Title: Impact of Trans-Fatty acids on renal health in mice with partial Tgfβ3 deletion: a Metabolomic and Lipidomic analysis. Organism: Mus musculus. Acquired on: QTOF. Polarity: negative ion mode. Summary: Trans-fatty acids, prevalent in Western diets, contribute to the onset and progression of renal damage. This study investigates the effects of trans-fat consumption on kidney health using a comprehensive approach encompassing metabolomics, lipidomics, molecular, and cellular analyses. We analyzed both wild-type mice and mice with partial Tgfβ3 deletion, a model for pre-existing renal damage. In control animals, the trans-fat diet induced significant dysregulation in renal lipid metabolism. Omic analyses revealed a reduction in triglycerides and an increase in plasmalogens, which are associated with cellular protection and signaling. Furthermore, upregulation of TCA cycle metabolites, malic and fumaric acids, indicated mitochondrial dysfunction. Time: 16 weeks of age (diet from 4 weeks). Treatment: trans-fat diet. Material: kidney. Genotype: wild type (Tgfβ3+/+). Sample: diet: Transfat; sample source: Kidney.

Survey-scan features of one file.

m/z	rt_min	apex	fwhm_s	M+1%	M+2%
92.920	0.60	4.5e3	6	-	-
102.949	0.62	5.4e4	5	3	-
146.939	0.62	4.4e4	5	5	-
158.979	0.62	1.8e4	5	19	17
58.959	0.62	1.5e4	5	-	-
114.989	0.62	1.3e4	5	-	-
307.856	0.62	1.2e4	4	-	-
217.861	0.62	1.1e4	4	-	-
336.860	0.62	1.0e4	3	-	-
304.910	0.62	8.7e3	4	-	-
173.871	0.62	8.6e3	4	-	-
352.854	0.62	8.3e3	5	11	-
129.881	0.62	5.7e3	4	-	-
174.878	0.62	4.7e3	4	-	-
320.886	0.62	4.6e3	5	-	-
218.869	0.62	4.2e3	4	-	-
263.866	0.62	4.2e3	4	-	-
147.965	0.62	4.1e3	5	-	-
100.953	0.62	4.0e3	5	-	-
262.860	0.62	3.9e3	4	-	-
190.928	0.63	2.7e4	5	5	-
458.002	0.63	1.7e4	6	35	19
384.984	0.63	1.4e4	6	-	-
338.985	0.63	1.4e4	6	-	-
294.995	0.63	1.0e4	6	-	-
532.021	0.63	9.2e3	5	45	25
101.950	0.63	8.9e3	4	-	-
385.981	0.63	8.4e3	6	-	-
606.039	0.63	4.9e3	6	49	31
189.932	0.63	4.6e3	6	-	-
381.987	0.63	3.9e3	4	31	-
394.891	0.65	6.5e3	6	-	-
326.903	0.65	6.1e3	6	-	-
258.916	0.65	4.0e3	3	-	-
112.986	0.67	1.9e5	4	2	-
248.961	0.67	5.9e4	4	-	-
180.973	0.67	2.9e4	5	5	-
264.934	0.67	2.2e4	3	-	-
235.926	0.67	7.9e3	4	-	-
145.098	0.67	5.1e3	5	-	-
236.015	0.68	2.5e4	3	-	-
134.047	0.70	3.6e5	4	-	-
168.028	0.70	6.8e4	4	-	-
181.071	0.70	3.1e4	3	-	-
396.127	0.70	2.5e4	4	19	10
93.045	0.70	1.7e4	3	-	-
184.002	0.70	1.5e4	4	-	-
154.062	0.70	1.5e4	4	-	-
88.040	0.70	1.1e4	7	-	-
315.024	0.70	8.5e3	3	-	-
154.012	0.70	6.6e3	3	-	-
180.066	0.70	6.2e3	3	-	-
378.081	0.70	5.8e3	5	-	-
92.026	0.70	5.6e3	14	-	-
131.083	0.70	4.4e3	6	-	-
309.095	0.70	4.3e3	5	-	-
146.045	0.72	6.5e4	5	6	-
102.055	0.72	5.0e4	5	4	-
243.061	0.72	4.2e4	4	11	-
302.065	0.72	2.5e4	4	-	-
142.997	0.72	2.1e4	3	-	-
282.083	0.72	1.6e4	6	-	-
293.041	0.72	1.2e4	3	-	-
183.962	0.72	1.2e4	5	-	-
325.031	0.72	1.0e4	4	-	-
175.023	0.72	9.2e3	4	-	-
110.023	0.72	8.8e3	4	-	-
356.098	0.72	8.7e3	9	22	-
179.055	0.72	8.4e3	6	-	-
414.069	0.72	7.7e3	4	-	-
304.062	0.72	7.1e3	4	-	-
99.008	0.72	5.8e3	5	-	-
95.933	0.72	5.2e3	4	-	-
150.041	0.72	4.9e3	5	-	-
309.014	0.72	3.9e3	4	-	-
124.006	0.73	1.1e6	6	3	4
267.073	0.73	2.1e5	6	11	2
271.003	0.73	6.6e4	4	11	8
135.030	0.73	6.2e4	6	5	10
193.034	0.73	5.4e4	6	7	-
214.048	0.73	4.9e4	7	-	-
151.024	0.73	3.3e4	5	-	-
181.964	0.73	3.2e4	5	-	-
286.976	0.73	2.5e4	4	9	-
132.029	0.73	2.5e4	8	-	-
108.019	0.73	1.4e4	5	-	-
92.927	0.73	1.3e4	5	-	-
139.983	0.73	1.3e4	4	-	-
340.031	0.73	1.3e4	4	-	-
113.023	0.73	1.3e4	6	-	-
111.019	0.73	1.2e4	6	-	-
167.020	0.73	1.1e4	5	-	-
140.011	0.73	9.3e3	7	-	-
94.924	0.73	9.2e3	5	-	-
250.992	0.73	6.6e3	5	-	-
361.044	0.73	6.0e3	4	-	-
133.013	0.73	5.8e3	5	-	-
115.002	0.73	5.5e3	6	-	-
377.085	0.73	5.4e3	5	-	-
249.020	0.73	5.1e3	3	-	-
106.979	0.73	5.0e3	5	-	-
59.013	0.73	4.8e3	5	-	-
507.067	0.73	4.7e3	5	-	-
430.044	0.73	4.1e3	5	-	-
160.841	0.75	1.1e6	5	-	-
162.838	0.75	9.0e5	5	-	-
197.807	0.75	6.3e5	5	-	-
195.810	0.75	5.5e5	5	-	-
199.804	0.75	3.0e5	5	-	-
164.835	0.75	3.0e5	5	-	-
381.110	0.75	7.9e4	5	-	-
201.800	0.75	5.6e4	5	-	-
158.845	0.75	4.8e4	5	-	-
128.034	0.75	4.3e4	7	6	-
166.832	0.75	2.7e4	5	-	-
193.814	0.75	2.6e4	5	-	-
218.102	0.75	2.4e4	5	11	-
161.841	0.75	1.9e4	5	-	-
163.838	0.75	1.9e4	5	-	-
198.807	0.75	1.4e4	5	-	-
196.810	0.75	9.4e3	5	-	-
383.108	0.75	6.8e3	5	-	-
200.803	0.75	6.6e3	5	-	-
146.080	0.75	5.7e3	6	-	-
165.835	0.75	5.6e3	5	-	-
203.797	0.75	5.0e3	5	-	-
528.105	0.75	4.8e3	4	-	-
108.901	0.75	4.4e3	7	-	-
485.085	0.75	4.0e3	5	-	-
360.071	0.77	6.5e4	8	12	4
337.043	0.77	4.6e4	7	11	3
292.071	0.77	3.3e4	7	12	33
195.051	0.77	7.3e3	15	-	-
420.033	0.77	6.0e3	6	-	-
332.016	0.77	4.6e3	5	-	-
450.138	0.77	4.3e3	7	-	-
242.080	0.78	3.6e5	10	-	-
125.872	0.78	1.6e5	7	3	67
185.021	0.78	1.3e5	8	4	1
152.995	0.78	3.0e4	9	-	-
168.042	0.78	2.9e4	10	-	-
129.866	0.78	1.6e4	7	-	-
245.043	0.78	1.2e4	10	-	-
185.875	0.78	1.0e4	5	-	-
123.877	0.78	9.1e3	5	-	-
650.138	0.78	5.9e3	5	45	47
549.175	0.78	5.2e3	6	20	41
143.864	0.78	4.3e3	6	-	-
179.840	0.78	4.0e3	6	-	-
617.174	0.78	4.0e3	8	23	-
110.985	0.80	6.2e4	8	1	-
442.125	0.80	2.0e4	7	15	-
346.127	0.80	1.9e4	7	14	-
78.959	0.80	1.8e4	9	-	-
530.141	0.80	1.3e4	8	22	-
273.910	0.80	1.3e4	5	-	-
200.881	0.80	1.2e4	5	-	-
309.886	0.80	8.3e3	5	-	-
199.038	0.80	7.7e3	6	-	-
171.006	0.80	7.4e3	14	-	-
187.097	0.80	7.0e3	5	-	-
187.872	0.80	6.9e3	5	-	-
141.867	0.80	6.3e3	6	-	-
311.883	0.80	6.0e3	4	-	-
215.887	0.80	4.3e3	5	-	-
288.876	0.80	4.1e3	4	-	-
202.878	0.80	4.0e3	5	-	-
273.038	0.82	3.1e5	9	7	2
955.972	0.82	2.0e4	8	18	34
187.041	0.82	1.0e4	5	-	-
241.011	0.82	8.8e3	11	-	-
157.844	0.82	5.5e3	4	-	-
115.020	0.82	5.0e3	5	-	-
660.168	0.82	4.7e3	6	43	-
182.059	0.82	4.2e3	8	-	-
363.925	0.82	4.0e3	6	32	66
219.844	0.82	4.0e3	5	-	-
313.119	0.83	5.3e3	5	-	-
89.024	0.85	2.4e4	10	4	-
376.191	0.85	8.8e3	5	18	-
412.168	0.85	7.4e3	5	19	45
277.122	0.85	4.5e3	6	-	-
230.986	0.85	4.3e3	24	-	-
302.101	0.87	6.0e4	12	11	3
409.108	0.87	6.1e3	12	-	-
213.056	0.88	8.4e3	11	-	-
317.083	0.88	5.3e3	8	24	-
93.035	0.88	4.1e3	8	-	-
126.996	0.90	7.5e4	5	7	27
121.029	0.90	6.1e3	11	-	-
251.096	0.90	5.9e3	6	23	-
262.971	0.92	4.6e3	6	-	-
340.997	0.92	3.9e3	15	-	-
394.297	0.93	6.2e3	9	-	-
102.950	0.97	4.4e3	9	-	-
180.974	0.98	9.5e3	37	-	-
255.011	0.98	5.3e3	178	-	-
136.984	1.02	1.1e4	25	-	-
92.994	1.02	4.3e3	34	-	-
383.983	1.03	1.7e4	506	-	-
267.114	1.03	6.9e3	6	24	-
211.002	1.03	4.2e3	27	-	-
329.030	1.05	6.4e3	353	27	18
347.092	1.05	4.8e3	16	28	-
180.988	1.05	4.6e3	475	-	-
269.123	1.10	7.5e3	6	18	-
289.087	1.17	9.0e3	14	23	-
283.137	1.22	6.4e3	7	18	-
422.328	1.25	5.6e3	5	29	-
315.254	1.33	5.9e3	6	15	-
417.229	1.37	9.4e3	6	29	5
265.149	1.43	3.1e5	5	12	4
96.961	1.43	4.1e4	128	-	-
333.136	1.43	4.4e3	5	-	-
297.153	1.52	3.7e4	7	19	5
309.175	1.62	1.3e5	6	15	-
279.164	1.67	4.2e3	9	18	-
666.060	1.68	1.4e4	15	46	17
353.201	1.70	7.8e4	6	17	6
397.227	1.75	3.9e4	5	21	6
311.169	1.78	1.7e5	6	18	5
441.253	1.78	1.8e4	6	21	9
485.279	1.78	8.4e3	6	24	10
183.012	1.80	5.5e3	7	22	-
529.306	1.80	4.7e3	6	29	11
297.244	1.82	1.3e4	8	20	-
325.185	1.83	1.7e5	14	17	5
293.180	1.98	1.1e5	6	15	5
421.227	2.02	4.6e3	7	26	-
507.273	2.12	5.6e3	19	29	9
325.185	2.13	2.1e5	7	17	4
183.012	2.13	4.3e3	8	21	-
393.172	2.13	4.0e3	8	25	-
500.279	2.18	5.2e4	7	-	-
299.259	2.18	7.5e3	7	19	-
303.233	2.18	7.0e3	7	22	-
337.206	2.27	3.8e4	7	18	-
524.279	2.32	2.6e4	8	29	6
500.279	2.35	1.0e5	7	25	5
476.279	2.35	1.7e4	9	30	-
568.266	2.35	5.4e3	8	30	-
544.268	2.35	5.3e3	24	-	-
612.331	2.40	1.2e4	10	37	-
452.278	2.40	4.9e3	7	-	-
381.232	2.42	2.2e4	7	21	6
588.331	2.43	2.6e4	12	34	-
564.331	2.45	3.7e4	12	30	6
504.310	2.45	5.9e3	14	-	-
528.309	2.45	4.8e3	11	36	-
425.258	2.50	1.1e4	7	24	10
469.284	2.53	4.7e3	8	33	-
339.201	2.55	1.1e5	8	21	5
483.273	2.55	1.2e4	10	25	7
255.233	2.62	4.4e3	17	19	-
452.279	2.63	3.2e4	8	24	4
736.138	2.63	6.8e3	17	53	20
509.289	2.63	6.3e3	11	31	-
540.332	2.75	9.9e4	12	24	5
480.310	2.75	1.7e4	12	25	5
384.984	2.75	5.2e3	481	-	-
608.319	2.77	4.1e3	13	35	-
590.346	2.83	4.7e3	16	-	-
321.211	2.85	1.1e4	8	19	7
526.294	2.85	1.0e4	8	28	-
614.346	2.93	4.5e3	13	35	-
478.295	2.97	6.7e4	14	24	-
281.249	2.98	4.5e3	16	27	-
685.402	3.03	1.6e4	7	35	9
496.268	3.03	5.8e3	28	-	-
522.193	3.07	4.4e3	8	31	-
566.347	3.13	3.2e4	21	31	7
506.325	3.15	5.6e3	19	32	-
436.284	3.20	1.3e4	8	29	-
423.252	3.27	4.2e3	16	23	-
432.279	3.37	6.0e3	9	26	10
599.321	3.45	2.3e4	11	28	7
480.310	3.50	1.5e4	9	25	6
522.284	3.55	1.1e4	38	-	-
526.352	3.55	6.2e3	19	30	-
462.299	3.57	2.0e4	19	25	-
500.208	3.67	8.4e3	8	28	13
327.233	3.80	2.8e4	8	21	3
480.311	3.83	1.1e5	10	23	5
548.297	3.83	5.9e3	10	31	-
283.264	3.83	5.8e3	12	23	-
500.208	3.87	7.9e3	8	33	-
490.177	3.87	4.0e3	8	40	42
303.233	3.88	9.8e4	8	19	2
439.209	3.88	6.0e3	8	24	35
371.220	3.88	5.4e3	9	28	-
480.181	3.88	5.3e3	9	33	-
449.163	3.88	4.3e3	9	30	23
494.161	3.88	4.1e3	9	30	-
465.208	3.88	3.9e3	8	33	-
279.233	3.90	6.1e3	8	22	-
568.363	4.03	6.6e4	17	29	6
508.341	4.03	9.2e3	17	31	7
636.350	4.05	3.9e3	18	27	-
419.257	4.38	7.0e3	15	26	-
524.300	4.40	3.7e4	45	-	-
255.233	4.40	6.7e3	9	19	-
417.208	4.40	4.8e3	11	24	-
391.209	4.42	6.3e3	11	25	-
432.182	4.42	5.0e3	10	28	-
437.267	4.43	4.5e3	39	24	-
525.303	4.47	9.7e3	47	22	-
329.249	4.67	1.6e4	9	28	4
464.315	4.67	1.5e4	11	25	-
451.283	4.75	4.9e3	21	-	-
417.225	4.90	4.5e3	19	24	-
281.249	4.92	9.1e3	12	19	-
458.198	4.92	4.1e3	9	25	-
473.273	4.97	5.1e3	9	32	-
502.224	4.98	1.4e4	10	28	6
492.195	4.98	5.3e3	10	33	37
465.306	5.60	2.3e5	11	26	7
533.292	5.60	1.0e4	11	34	13
281.010	6.08	7.5e3	327	-	-
283.264	6.25	9.0e3	11	23	-
419.240	6.25	4.6e3	12	25	-
460.214	6.27	4.4e3	13	29	-
445.239	6.27	4.1e3	13	26	-
474.193	6.27	3.9e3	14	25	-
460.212	6.28	4.6e3	12	28	-
338.984	7.27	4.6e3	464	-	-
355.029	7.48	1.1e4	325	-	-
458.003	8.73	5.9e3	507	-	-
116.929	9.00	8.9e3	1047	-	-
375.951	9.18	4.3e3	149	-	-
373.954	9.22	8.0e3	183	-	-
118.993	9.38	4.2e3	28	-	-
994.936	9.40	1.7e4	184	-	-
930.940	9.40	6.2e3	286	-	-
134.988	9.40	5.5e3	33	-	-
547.323	9.42	7.7e4	12	31	7
566.247	9.42	4.2e4	13	33	36
521.324	9.42	3.7e4	11	30	6
162.983	9.42	9.5e3	22	-	-
130.966	9.42	8.9e3	521	-	-
887.671	9.42	8.7e3	11	62	21
519.328	9.42	8.2e3	13	35	-
102.949	9.42	6.3e3	508	-	-
486.278	9.42	4.3e3	12	40	-
190.929	9.42	4.2e3	452	-	-
174.956	9.43	1.7e4	451	6	7
206.973	9.43	1.2e4	24	8	6
91.912	9.43	9.7e3	17	-	-
101.941	9.43	8.7e3	45	-	-
576.276	9.43	7.7e3	12	44	11
533.343	9.43	7.6e3	13	38	11
485.273	9.43	7.3e3	12	-	-
514.276	9.43	7.1e3	9	38	11
178.978	9.43	5.5e3	29	-	-
99.926	9.45	1.3e4	777	-	-
146.939	9.45	6.7e3	201	-	-
559.218	9.45	5.5e3	17	-	-
556.219	9.47	2.6e4	17	34	67
158.979	9.47	3.9e3	385	-	-
145.931	9.48	5.3e3	76	-	-
329.030	10.02	3.9e3	161	28	-
776.499	10.13	5.0e4	16	43	16
904.600	10.17	1.6e4	14	49	18
281.010	10.38	7.1e3	168	-	-
355.029	10.53	9.2e3	166	-	-
922.610	10.87	1.1e4	12	49	19
794.509	10.88	6.0e3	15	52	20
876.604	10.88	4.6e3	13	47	20
375.951	10.90	3.9e3	159	-	-
719.534	10.98	5.7e3	23	44	11
1068.668	11.12	6.6e3	13	54	24
906.616	11.38	2.4e4	12	51	16
778.515	11.43	6.8e4	13	41	14
745.552	11.45	1.1e5	31	-	-
813.537	11.45	8.6e3	34	-	-
685.529	11.45	4.4e3	35	-	-
747.557	11.47	1.1e4	33	22	-
746.554	11.52	4.3e4	33	-	-
814.540	11.52	4.2e3	33	-	-
458.003	11.53	6.0e3	246	-	-
338.984	11.67	5.1e3	248	-	-
733.550	11.83	8.5e3	25	-	-
734.553	11.88	4.1e3	24	29	-
125.873	11.93	6.0e3	170	-	-
373.954	12.03	8.1e3	160	-	-
127.870	12.10	4.2e3	167	-	-
744.563	12.12	9.3e3	13	-	-
580.495	12.20	3.7e4	15	38	10
679.411	12.20	4.9e3	21	47	15
384.984	12.35	5.2e3	250	-	-
774.529	12.38	6.3e3	53	44	-
892.488	12.46	8.4e3	29	-	-
309.964	12.46	6.2e3	257	-	-
815.554	12.50	5.7e4	27	43	11
687.545	12.50	2.5e4	24	41	11
878.516	12.50	5.6e3	31	45	-
951.527	12.50	5.0e3	34	-	-
747.569	12.51	8.7e5	26	44	9
893.493	12.51	7.1e3	26	41	33
799.533	12.51	7.0e3	30	-	-
883.540	12.53	1.5e4	32	47	-
